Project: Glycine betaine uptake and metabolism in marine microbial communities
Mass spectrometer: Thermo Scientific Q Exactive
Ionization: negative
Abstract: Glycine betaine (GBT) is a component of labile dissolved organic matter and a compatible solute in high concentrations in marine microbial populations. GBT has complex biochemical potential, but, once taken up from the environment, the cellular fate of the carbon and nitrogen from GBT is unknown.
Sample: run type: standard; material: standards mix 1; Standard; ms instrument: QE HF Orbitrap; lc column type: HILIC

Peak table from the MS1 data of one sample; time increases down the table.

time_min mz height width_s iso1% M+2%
11.64 168.027 3.4e5 12 - -
11.64 61.036 2.4e5 20 - -
11.64 60.978 1.9e5 15 - -
11.64 116.933 1.1e5 5 - -
11.65 60.957 3.0e5 24 - -
11.65 61.009 1.4e5 10 - -
11.65 256.237 9.9e4 14 - -
11.67 161.045 3.0e5 15 - -
11.67 213.073 1.5e5 7 - -
11.68 102.055 9.1e5 12 - -
11.68 61.017 8.2e5 8 - -
11.68 113.023 1.5e5 15 - -
11.68 135.944 1.5e5 26 - -
11.68 560.876 1.3e5 4 - -
11.68 157.012 1.1e5 6 - -
11.68 100.003 8.4e4 6 - -
11.70 186.025 1.7e5 14 - -
11.70 80.916 8.9e4 8 - -
11.72 80.011 1.4e5 20 - -
11.73 171.067 3.4e5 9 - -
11.73 65.013 2.8e5 12 - -
11.73 134.035 2.2e5 10 - -
11.73 133.051 2.0e5 28 - -
11.73 122.035 1.9e5 26 - -
11.73 186.078 1.9e5 14 - -
11.73 162.066 1.4e5 6 - -
11.73 132.983 1.3e5 6 - -
11.73 194.996 1.2e5 5 - -
11.73 198.078 1.2e5 6 - -
11.73 124.051 9.9e4 9 - -
11.75 60.980 3.2e5 8 - -
11.75 199.170 1.3e5 10 - -
11.76 72.008 1.9e5 28 - -
11.76 100.039 9.0e4 5 - -
11.78 296.038 1.8e5 17 - -
11.79 175.043 2.2e5 10 - -
11.79 230.067 1.9e5 30 - -
11.81 145.051 5.3e5 9 - -
11.81 74.024 4.4e5 16 - -
11.81 488.163 3.1e5 8 - -
